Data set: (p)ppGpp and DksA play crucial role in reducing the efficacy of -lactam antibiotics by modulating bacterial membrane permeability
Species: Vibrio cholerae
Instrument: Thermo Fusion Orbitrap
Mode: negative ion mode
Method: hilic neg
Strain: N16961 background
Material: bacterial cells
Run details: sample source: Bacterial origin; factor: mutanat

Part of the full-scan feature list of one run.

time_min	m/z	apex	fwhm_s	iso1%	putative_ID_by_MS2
0.08	132.8677	2.4e5	11	-
0.08	134.8647	1.4e5	11	-
0.08	134.8659	7.7e4	12	-
0.20	164.8360	6.9e4	37	-
0.23	160.8419	2.2e5	39	4
0.70	132.9463	6.6e4	12	-
0.82	116.9284	2.3e5	12	-
0.85	666.0599	4.0e5	7	47
0.88	421.2267	3.6e6	7	22
0.88	473.2827	1.4e6	9	30	C28H42O4P-
0.88	413.1326	6.7e4	7	-
0.88	339.0809	6.0e4	5	-
0.91	339.2000	1.0e7	7	21
0.91	325.1845	9.3e6	7	20	C18H29O3S-
0.91	265.1481	8.6e6	7	12	C12H26O4S [M-H]-
0.91	311.1689	5.2e6	9	19	C17H27O3S-
0.91	293.1794	3.0e6	7	15	C14H29O4S-
0.91	485.2826	2.0e6	7	30
0.91	309.1744	9.3e5	7	14
0.91	353.2004	3.8e5	7	-
0.91	337.2057	2.7e5	7	15
0.91	353.2155	2.0e5	7	23
0.91	397.2266	1.4e5	7	-
0.91	197.8079	1.3e5	7	-
0.91	381.2317	1.2e5	7	21
0.91	659.4662	1.2e5	7	38
0.91	423.1614	1.1e5	7	-
0.91	409.1457	7.7e4	7	-
0.91	437.1770	7.6e4	7	24
0.91	685.4816	6.4e4	7	-
0.91	337.1845	6.1e4	7	-
0.91	399.1170	5.5e4	7	-
0.94	297.1531	1.3e6	7	17
0.94	275.1688	2.1e5	7	-	C14H27O3S-
0.94	323.1690	5.6e4	7	-
0.97	719.4870	8.1e6	7	41	PG 32:1, C38H73O10P [M-H]-
0.97	745.5027	3.5e6	7	46	PG 34:2, C40H75O10P [M-H]-
0.97	717.4717	1.9e6	7	44	PG 32:2, C38H71O10P [M-H]-
0.97	693.4716	6.7e5	7	38
0.97	691.4559	4.2e5	7	37	PG 30:1, C36H69O10P [M-H]-
0.97	773.5339	2.0e5	7	49	PG 36:2, C42H79O10P [M-H]-
0.97	759.5185	9.7e4	7	39	PG 35:2, C41H77O10P [M-H]-
0.97	162.9823	8.7e4	7	-
0.97	817.4645	8.1e4	7	-
1.00	351.2906	3.8e5	5	-	C22H39O3-
1.03	283.2643	8.2e6	7	20
1.03	112.9854	3.2e6	7	2
1.03	134.8945	5.2e5	11	-
1.03	68.9955	3.8e5	7	-
1.03	323.2593	2.8e5	7	-	C20H35O3-
1.03	443.2475	2.4e5	5	-
1.03	295.2644	2.1e5	5	-
1.03	136.8915	1.9e5	11	-
1.03	671.4662	1.2e5	9	38
1.03	311.2957	1.1e5	7	-
1.03	239.1289	9.9e4	7	-
1.03	381.2414	7.1e4	5	-
1.06	253.2175	1.4e8	7	17
1.06	255.2328	2.2e7	7	18
1.06	281.2487	1.4e7	7	20
1.06	611.5258	1.4e6	5	34
1.06	351.1944	1.2e6	7	21
1.06	297.2436	9.1e5	7	21	C18H33O3-
1.06	390.2399	8.3e5	5	22
1.06	251.2021	7.5e5	7	14
1.06	271.2280	6.8e5	7	20
1.06	126.9048	6.7e5	7	-
1.06	630.4874	5.6e5	5	-
1.06	241.2175	5.0e5	7	21
1.06	337.1788	4.6e5	7	-
1.06	269.2486	3.9e5	7	-	C17H33O2-
1.06	305.1890	3.8e5	5	-
1.06	299.2228	3.5e5	7	-
1.06	488.2379	3.1e5	11	-
1.06	267.2331	2.5e5	7	-
1.06	279.2331	2.1e5	7	-
1.06	353.2100	2.1e5	7	-
1.06	254.2930	1.6e5	5	-
1.06	335.2207	1.6e5	5	-
1.06	252.1487	1.6e5	5	-
1.06	313.0785	1.4e5	7	-
1.06	295.2279	1.2e5	9	-
1.06	426.2169	1.1e5	5	-
1.06	379.2256	1.1e5	7	-
1.06	645.4506	1.1e5	7	52
1.06	643.4348	9.4e4	7	-
1.06	291.1965	9.0e4	5	-
1.06	301.2385	6.5e4	7	-
1.09	227.2017	3.5e7	7	15
1.09	374.2450	2.7e7	7	22	C21H32N3O3-
1.09	434.2661	2.7e7	7	25
1.09	389.2910	2.5e7	7	23
1.09	417.3222	1.2e7	7	25	C23H45O6-
1.09	420.2505	5.9e6	7	23
1.09	269.2123	4.8e6	7	18
1.09	628.4695	4.3e6	5	39
1.09	365.2465	3.2e6	7	20
1.09	410.2217	3.1e6	7	22
1.09	225.1861	2.7e6	7	15	C14H25O2-
1.09	375.2752	2.6e6	7	22
1.09	667.4216	2.5e6	5	41
1.09	583.4944	2.4e6	7	38
1.09	393.2777	2.4e6	7	25
1.09	602.4540	1.8e6	7	37
1.09	403.3066	1.6e6	7	21
1.09	641.4061	9.7e5	5	47
1.09	372.2757	7.8e5	7	24	C20H38NO5-
1.09	301.1661	7.3e5	7	-
1.09	585.5108	7.3e5	5	-
1.09	361.1874	6.5e5	7	-
1.09	400.3070	5.1e5	7	24
1.09	325.1788	4.2e5	7	20
1.09	785.4745	4.1e5	7	-
1.09	347.1716	3.2e5	7	-
1.09	757.1691	2.9e5	7	53
1.09	243.1967	2.5e5	7	-
1.09	137.0242	2.4e5	5	-
1.09	233.1548	2.3e5	7	20
1.09	277.1811	2.0e5	9	-
1.09	749.4976	2.0e5	5	-
1.09	267.1967	1.8e5	9	-
1.09	327.1499	1.6e5	7	-
1.09	239.2018	1.5e5	5	-
1.09	337.1429	1.5e5	5	-
1.09	213.1861	1.4e5	9	-
1.09	307.1861	1.2e5	5	-
1.09	240.0594	1.1e5	7	-
1.09	211.1340	1.1e5	9	-
1.09	787.4705	1.1e5	9	52
1.09	311.1632	1.1e5	7	-
1.09	205.1598	9.8e4	7	-
1.09	408.2062	8.3e4	7	-
1.09	247.1708	7.5e4	9	-
1.09	273.2077	6.5e4	7	-
1.12	473.2181	2.9e7	7	28
1.12	459.2025	4.4e6	7	26
1.12	449.1737	2.0e6	7	26
1.12	456.2029	1.6e6	7	26
1.12	199.1703	7.9e5	7	10
1.12	239.0598	6.1e5	9	6
1.12	293.1760	5.3e5	7	20
1.12	241.1811	4.5e5	11	15
1.12	361.2598	3.6e5	7	-
1.12	223.0285	2.3e5	11	-
1.12	197.1547	1.8e5	11	-
1.12	299.2592	1.2e5	7	16
1.12	152.0352	7.9e4	16	-
1.12	515.2652	6.0e4	7	-
1.12	287.2229	5.6e4	9	-
1.14	215.1653	4.3e5	5	13	C12H23O3-
1.14	171.1390	1.9e5	7	-
1.14	139.1127	1.7e5	5	-
1.17	183.1026	7.2e5	7	10	C10H15O3-
1.17	165.0408	4.0e5	7	-
1.17	437.2407	3.9e5	7	21
1.17	157.1233	3.1e5	9	10
1.17	151.0399	2.2e5	7	-
1.17	233.0463	2.1e5	5	-
1.17	182.0459	1.8e5	7	-
1.17	511.3042	1.4e5	7	-
1.17	225.0621	1.3e5	5	-
1.17	213.1497	1.1e5	7	-
1.17	728.2159	1.0e5	7	35
1.17	489.2131	9.7e4	7	24
1.17	267.1141	8.5e4	7	-
1.17	110.9578	6.5e4	5	-
1.20	483.2729	4.9e6	7	25	LPG 16:0, C22H45O9P [M-H]-
1.20	509.2886	2.3e6	7	26
1.20	481.2574	1.8e6	7	25	LPG 16:1, C22H43O9P [M-H]-
1.20	134.8945	4.5e5	7	-
1.20	253.1447	1.9e5	7	-
1.20	162.9398	1.5e5	7	-
1.20	136.8915	1.5e5	7	-
1.20	197.8079	1.3e5	7	-
1.20	129.0556	1.0e5	7	-
1.20	146.9658	1.0e5	7	-
1.20	144.0453	1.0e5	5	-
1.20	163.0763	9.6e4	7	-
1.20	195.8108	8.7e4	7	-
1.20	135.9208	8.5e4	7	-
1.20	135.8946	6.6e4	18	-
1.20	445.1869	6.0e4	7	-
1.23	455.2418	1.7e5	7	18	LPG 14:0, C20H41O9P [M-H]-
1.23	146.0246	1.1e5	7	-
1.23	108.9018	8.1e4	18	-
1.23	187.1339	6.7e4	7	-
1.26	742.5396	1.7e5	5	-
1.26	728.5239	1.0e5	7	-	C40H76NO8P [M-H]-
1.26	285.1263	9.7e4	7	-
1.26	200.0928	7.1e4	7	-
1.26	129.0919	5.7e4	11	-
1.26	746.4984	5.6e4	9	43
1.29	688.4925	3.0e6	7	42
1.29	714.5082	2.1e6	7	-	PE 34:2, C39H74NO8P [M-H]-
1.29	686.4770	1.7e6	9	40
1.29	171.1026	1.5e5	7	-
1.29	149.0607	1.0e5	7	-
1.29	115.0399	7.9e4	7	-
1.29	145.0869	7.8e4	5	-
1.32	452.2784	3.6e6	5	24	LPE 16:0, C21H44NO7P [M-H]-
